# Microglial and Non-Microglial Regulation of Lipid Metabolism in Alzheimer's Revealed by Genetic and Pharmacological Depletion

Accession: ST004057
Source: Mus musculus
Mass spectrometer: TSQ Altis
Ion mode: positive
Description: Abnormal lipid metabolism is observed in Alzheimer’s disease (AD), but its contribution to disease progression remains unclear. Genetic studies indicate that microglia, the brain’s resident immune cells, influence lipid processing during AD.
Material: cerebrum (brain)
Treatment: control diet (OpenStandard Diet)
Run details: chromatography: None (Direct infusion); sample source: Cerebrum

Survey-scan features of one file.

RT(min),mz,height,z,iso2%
0.08,651.8,2.6e5,-,-
0.10,620.3,2.1e5,-,-
0.10,512.8,1.7e5,-,-
0.12,939.9,2.7e5,-,-
0.12,641.1,2.5e5,-,-
0.12,576.0,2.5e5,-,-
0.12,867.1,2.3e5,-,-
0.15,534.4,2.4e5,-,-
0.17,965.5,2.6e5,-,-
0.17,524.4,2.5e5,-,-
0.17,594.1,1.9e5,-,-
0.20,672.0,2.5e5,-,-
0.20,635.5,2.5e5,-,-
0.20,552.2,2.3e5,-,-
0.20,607.7,2.0e5,-,-
0.20,598.6,1.9e5,-,-
0.22,611.0,2.5e5,-,-
0.22,554.2,2.3e5,-,-
0.23,636.7,2.5e5,-,-
0.23,948.8,2.3e5,-,-
0.23,902.1,2.0e5,-,-
0.23,584.6,1.9e5,-,-
0.25,985.0,2.6e5,-,-
0.27,997.9,2.6e5,-,-
0.27,958.2,2.6e5,-,-
0.27,905.0,2.3e5,-,-
0.27,553.7,2.2e5,-,-
0.27,555.4,2.1e5,-,-
0.28,629.9,2.6e5,-,-
0.28,991.2,2.6e5,-,-
0.28,620.0,2.2e5,-,-
0.28,649.7,1.8e5,-,-
0.30,615.6,2.5e5,-,-
0.32,907.3,2.7e5,-,-
0.32,978.3,2.7e5,-,-
0.33,959.8,2.5e5,-,-
0.33,577.7,2.3e5,-,-
0.33,664.2,2.2e5,-,-
0.35,631.9,2.6e5,-,-
0.35,954.1,2.6e5,-,-
0.35,987.9,2.5e5,-,-
0.35,924.9,2.4e5,-,-
0.35,638.6,2.4e5,-,-
0.35,656.6,2.1e5,-,-
0.35,558.9,1.8e5,-,-
0.37,554.8,1.9e5,-,-
0.38,590.0,2.6e5,-,-
0.38,950.3,2.4e5,-,-
0.38,583.9,2.1e5,-,-
0.40,887.9,2.6e5,-,-
0.40,532.5,2.5e5,-,-
0.42,607.1,2.4e5,-,-
0.42,988.3,2.3e5,-,-
0.42,524.5,1.8e5,-,-
0.43,934.1,2.7e5,-,-
0.43,963.3,2.6e5,-,-
0.43,995.4,2.5e5,-,-
0.43,980.7,2.5e5,-,-
0.43,966.2,2.4e5,-,-
0.43,544.7,1.6e5,-,-
0.45,975.4,2.5e5,-,-
0.45,685.0,2.2e5,-,-
0.47,886.1,2.7e5,-,-
0.47,929.1,2.7e5,-,-
0.47,645.0,2.5e5,-,-
0.48,904.1,2.5e5,-,-
0.48,662.3,2.0e5,-,-
0.48,584.2,1.7e5,-,-
0.50,990.1,2.7e5,-,-
0.52,954.9,2.6e5,-,-
0.52,919.0,2.6e5,-,-
0.52,616.4,2.5e5,-,-
0.52,982.3,2.4e5,-,-
0.53,859.4,2.7e5,-,-
0.53,901.9,2.6e5,-,-
0.53,951.2,2.5e5,-,-
0.53,575.8,2.5e5,-,-
0.53,959.6,2.4e5,-,-
0.53,938.9,2.1e5,-,-
0.53,602.6,2.0e5,-,-
0.55,664.1,1.8e5,-,-
0.57,648.0,2.2e5,-,-
0.57,558.9,2.2e5,-,-
0.57,605.7,2.1e5,-,-
0.58,868.0,2.6e5,-,-
0.58,665.4,2.3e5,-,-
0.58,638.2,2.2e5,-,-
0.58,557.2,2.1e5,-,-
0.58,649.9,1.8e5,-,-
0.60,887.9,2.6e5,-,-
0.60,901.0,2.4e5,-,-
0.60,587.2,2.1e5,-,-
0.60,612.6,1.8e5,-,-
0.62,668.9,2.1e5,-,-
0.62,625.9,1.9e5,-,-
0.62,582.0,1.7e5,-,-
0.63,605.1,2.7e5,-,-
0.63,960.6,2.3e5,-,-
0.63,660.2,2.1e5,-,-
0.63,555.0,2.0e5,-,-
0.63,586.6,1.9e5,-,-
0.65,585.0,2.6e5,-,-
0.65,561.1,2.3e5,-,-
0.67,975.9,2.6e5,-,-
0.67,988.3,2.5e5,-,-
0.67,637.6,2.5e5,-,-
0.67,643.8,1.8e5,-,-
0.67,577.7,1.4e5,-,-
0.68,559.4,2.5e5,-,-
0.68,951.6,2.5e5,-,-
0.68,609.8,2.4e5,-,-
0.68,935.1,2.3e5,-,-
0.68,644.5,2.0e5,-,-
0.68,591.7,1.9e5,-,-
0.68,504.1,1.5e5,-,-
0.70,979.0,2.6e5,-,-
0.70,993.4,2.5e5,-,-
0.70,563.6,2.5e5,-,-
0.70,997.3,2.5e5,-,-
0.70,600.8,2.4e5,-,-
0.70,607.4,2.0e5,-,-
0.72,948.2,2.6e5,-,-
0.72,947.4,2.6e5,-,-
0.72,672.2,2.5e5,-,-
0.73,973.4,2.6e5,-,-
0.73,616.7,2.4e5,-,-
0.73,976.9,2.4e5,-,-
0.73,571.3,2.3e5,-,-
0.73,992.1,2.2e5,-,-
0.73,567.0,1.9e5,-,-
0.73,642.2,1.8e5,-,-
0.75,949.2,2.5e5,-,-
0.75,956.1,2.4e5,-,-
0.75,992.9,2.4e5,-,-
0.75,590.9,2.2e5,-,-
0.75,607.1,1.8e5,-,-
0.75,665.0,1.7e5,-,-
0.75,568.0,1.4e5,-,-
0.77,923.0,2.5e5,-,-
0.77,520.9,2.3e5,-,-
0.77,635.5,2.2e5,-,-
0.77,904.1,1.9e5,-,-
0.77,612.3,1.9e5,-,-
0.77,610.4,1.8e5,-,-
0.77,544.5,1.7e5,-,-
0.77,556.7,1.5e5,-,-
0.77,555.7,1.5e5,-,-
0.78,678.0,2.6e5,-,-
0.78,660.7,2.6e5,-,-
0.78,919.2,2.5e5,-,-
0.78,647.0,2.3e5,-,-
0.78,576.3,2.2e5,-,-
0.78,568.9,1.9e5,-,-
0.78,596.8,1.7e5,-,-
0.80,932.8,2.3e5,-,-
0.80,642.5,2.0e5,-,-
0.82,924.9,2.7e5,-,-
0.82,961.6,2.7e5,-,-
0.82,625.3,2.7e5,-,-
0.82,638.6,2.4e5,-,-
0.82,966.9,2.4e5,-,-
0.83,965.1,2.6e5,-,-
0.85,907.2,2.6e5,-,-
0.85,603.1,2.4e5,-,-
0.85,619.5,2.1e5,-,-
0.85,640.9,2.1e5,-,-
0.85,591.3,2.0e5,-,-
0.85,608.2,1.5e5,-,-
0.87,546.1,2.4e5,-,-
0.87,961.2,2.3e5,-,-
0.87,614.6,2.2e5,-,-
0.87,586.3,1.8e5,-,-
0.89,888.3,2.6e5,-,-
0.89,639.6,2.4e5,-,-
0.89,665.4,2.2e5,-,-
0.89,606.2,1.8e5,-,-
0.89,562.0,1.7e5,-,-
0.90,995.6,2.6e5,-,-
0.90,861.3,2.4e5,-,-
0.90,714.9,2.3e5,-,-
0.92,593.0,2.6e5,-,-
0.92,918.2,2.6e5,-,-
0.92,562.6,1.6e5,-,-
0.94,952.5,2.7e5,-,-
0.94,886.3,2.3e5,-,-
0.94,620.4,2.3e5,-,-
0.94,634.5,2.2e5,-,-
0.94,582.3,1.7e5,-,-
0.95,686.7,2.6e5,-,-
0.95,578.6,2.1e5,-,-
0.95,617.9,1.8e5,-,-
0.95,556.0,1.5e5,-,-
0.97,977.4,2.6e5,-,-
0.97,640.5,2.4e5,-,-
0.97,677.7,2.3e5,-,-
0.97,533.3,2.2e5,-,-
0.97,616.2,2.2e5,-,-
0.97,520.3,2.1e5,-,-
0.97,663.7,1.8e5,-,-
0.97,636.2,1.6e5,-,-
0.97,592.3,1.6e5,-,-
0.99,648.0,2.7e5,-,-
0.99,976.7,2.7e5,-,-
0.99,967.2,2.6e5,-,-
0.99,617.1,2.6e5,-,-
0.99,602.0,2.5e5,-,-
0.99,626.9,2.4e5,-,-
0.99,638.4,2.0e5,-,-
0.99,612.8,1.9e5,-,-
0.99,626.1,1.8e5,-,-
0.99,949.2,1.6e5,-,-
0.99,587.9,1.4e5,-,-
1.00,983.4,2.6e5,-,-
1.00,985.4,2.5e5,-,-
1.00,614.0,1.5e5,-,-
5.02,988.7,2.7e5,-,-
5.02,959.3,2.6e5,-,-
5.02,644.2,1.8e5,-,-
5.04,644.6,1.4e5,-,-
5.05,906.1,2.6e5,-,-
5.05,604.9,2.2e5,-,-
5.05,676.9,2.2e5,-,-
5.05,658.2,1.9e5,-,-
5.06,661.5,2.6e5,-,-
5.06,711.8,2.1e5,-,-
5.06,635.0,1.9e5,-,-
5.09,714.3,2.5e5,-,-
5.09,923.3,2.3e5,-,-
5.09,660.2,1.8e5,-,-
5.10,670.7,2.6e5,-,-
5.10,987.6,2.2e5,-,-
5.12,603.2,2.6e5,-,-
5.12,996.7,2.3e5,-,-
5.12,626.5,1.7e5,-,-
5.13,919.0,2.6e5,-,-
5.13,647.6,2.6e5,-,-
5.13,958.8,2.6e5,-,-
5.14,880.0,2.7e5,-,-
5.14,910.0,2.1e5,-,-
5.16,977.7,2.6e5,-,-
5.16,872.3,2.5e5,-,-
5.16,642.3,1.8e5,-,-
5.17,991.4,2.4e5,-,-
5.17,882.9,2.1e5,-,-
5.18,672.0,2.4e5,-,-
5.18,957.5,2.3e5,-,-
5.18,627.3,2.3e5,-,-
5.18,608.9,1.8e5,-,-
5.20,628.1,1.9e5,-,-
5.21,998.0,2.6e5,-,-
5.21,928.1,2.5e5,-,-
5.21,927.0,2.3e5,-,-
5.21,989.0,2.3e5,-,-
5.21,633.2,2.0e5,-,-
5.21,641.9,1.8e5,-,-
5.22,965.3,2.6e5,-,-
5.24,963.3,2.5e5,-,-
5.24,658.3,2.1e5,-,-
5.25,980.3,2.3e5,-,-
5.25,649.0,2.0e5,-,-
5.25,642.9,1.9e5,-,-
5.25,650.5,1.9e5,-,-
5.26,956.1,2.5e5,-,-
5.26,996.8,2.1e5,-,-
5.26,663.2,1.9e5,-,-
5.26,967.1,1.6e5,-,-
5.28,619.3,2.5e5,-,-
5.29,974.9,2.7e5,1,-
5.29,978.9,2.7e5,-,-
5.29,933.1,2.7e5,-,-
5.29,979.5,2.5e5,-,-
5.30,660.0,2.6e5,-,-
5.30,636.0,1.7e5,-,-
5.32,983.1,2.3e5,-,-
5.32,611.5,1.8e5,-,-
5.32,638.1,1.2e5,-,-
5.33,874.1,2.6e5,-,-
5.33,967.5,2.3e5,-,-
5.34,662.4,2.2e5,-,-
5.36,909.1,2.5e5,-,-
5.36,715.3,2.4e5,-,-
5.37,954.0,2.6e5,-,-
5.37,613.0,1.6e5,-,-
5.37,610.2,1.3e5,-,-
5.38,602.1,2.4e5,-,-
5.38,605.2,2.2e5,-,-
5.38,671.9,1.9e5,-,-
5.38,626.1,1.0e5,-,-
5.40,961.1,2.6e5,-,-
5.40,603.7,2.1e5,-,-
5.41,955.3,2.5e5,-,-
5.41,989.8,2.4e5,-,-
5.41,644.5,1.9e5,-,-
5.42,945.4,2.7e5,-,-
5.42,887.9,2.3e5,-,-
5.42,608.9,1.8e5,-,-
5.42,622.7,1.2e5,-,-
5.44,661.3,2.6e5,-,-
5.44,906.9,2.4e5,-,-
5.44,612.0,1.5e5,-,-
5.45,889.1,2.7e5,-,-
5.45,909.6,2.5e5,-,-
5.45,976.2,2.4e5,-,-
5.46,952.4,2.7e5,-,-
5.46,636.9,2.3e5,-,-
5.46,663.7,2.1e5,-,-
5.46,630.1,2.1e5,-,-
5.46,665.7,1.9e5,-,-
5.48,991.5,2.7e5,-,-
5.48,918.2,2.6e5,1,-
5.48,657.9,2.0e5,-,-
5.48,703.1,1.7e5,-,-
5.49,930.2,2.4e5,-,-
5.49,636.1,1.7e5,-,-
5.50,980.0,2.5e5,-,-
5.50,657.2,2.3e5,-,-
5.50,615.9,1.9e5,-,-
5.50,625.7,1.8e5,-,-
5.50,650.0,1.6e5,-,-
5.52,978.8,1.9e5,-,-
5.52,619.9,1.6e5,-,-
5.53,973.1,2.6e5,-,-
5.53,981.3,2.5e5,-,-
5.53,617.0,2.0e5,-,-
5.53,612.5,2.0e5,-,-
5.54,922.6,2.4e5,-,-
5.54,959.8,2.2e5,-,-
5.54,610.4,1.8e5,-,-
5.54,614.4,1.7e5,-,-
5.56,643.3,1.8e5,-,-
5.57,863.0,2.4e5,-,-
5.57,628.6,2.3e5,-,-
5.57,649.6,2.0e5,-,-
5.57,665.4,1.8e5,-,-
5.58,923.6,2.7e5,-,-
5.58,953.5,2.6e5,-,-
5.58,607.7,1.5e5,-,-
5.60,995.8,2.6e5,-,-
5.60,612.0,1.8e5,-,-
5.61,922.3,2.4e5,-,-
5.61,634.1,2.3e5,-,-
5.61,644.3,1.9e5,-,-
5.61,678.7,1.8e5,-,-
5.62,867.8,2.5e5,-,-
5.62,955.0,2.3e5,-,-
5.62,663.6,2.2e5,-,-
5.62,664.8,2.1e5,-,-
5.62,614.0,1.9e5,-,-
5.62,628.2,1.9e5,-,-
5.64,990.3,2.6e5,-,-
5.64,875.0,2.6e5,-,-
5.64,666.6,2.2e5,-,-
5.65,978.6,2.7e5,-,-
5.65,955.9,2.6e5,-,-
5.65,973.6,2.6e5,-,-
5.65,984.7,2.5e5,-,-
5.65,910.0,2.4e5,-,-
5.65,618.2,1.9e5,-,-
5.66,954.4,2.7e5,-,-
5.66,927.8,2.7e5,-,-
5.66,940.2,2.5e5,-,-
5.66,886.0,2.3e5,-,-
5.66,956.2,2.1e5,-,-
5.66,644.8,1.2e5,-,-
5.68,638.1,2.1e5,-,-
5.68,666.2,1.2e5,-,-
5.69,602.6,2.6e5,-,-
5.69,677.6,2.4e5,-,-
5.69,603.9,2.4e5,-,-
5.70,945.3,2.3e5,-,-
5.70,880.0,1.9e5,-,-
5.72,998.0,2.7e5,-,-
5.72,994.2,2.6e5,-,-
5.72,944.0,2.6e5,-,-
5.72,985.2,2.5e5,-,-
5.72,906.0,2.4e5,-,-
5.72,627.4,2.3e5,-,-
5.72,660.9,2.3e5,-,-
5.72,616.9,2.2e5,-,-
5.72,652.0,1.8e5,-,-
5.73,972.9,2.6e5,-,-
5.73,907.3,2.4e5,-,-
5.74,649.2,2.2e5,-,-
5.74,662.8,2.1e5,-,-
5.76,934.4,2.5e5,-,-
5.76,660.5,2.4e5,-,-
5.76,908.3,2.3e5,-,-
5.76,982.2,2.0e5,-,-
5.76,608.1,1.6e5,-,-
5.77,617.3,2.6e5,-,-
5.77,661.6,2.3e5,-,-
5.77,615.0,2.2e5,-,-
5.77,640.7,2.0e5,-,-
5.77,904.1,2.0e5,-,-
5.77,643.2,2.0e5,-,-
5.78,954.4,2.6e5,-,-
5.78,647.1,2.1e5,-,-
5.80,641.4,2.4e5,-,-
5.80,626.5,1.9e5,-,-
5.81,934.9,2.5e5,-,-
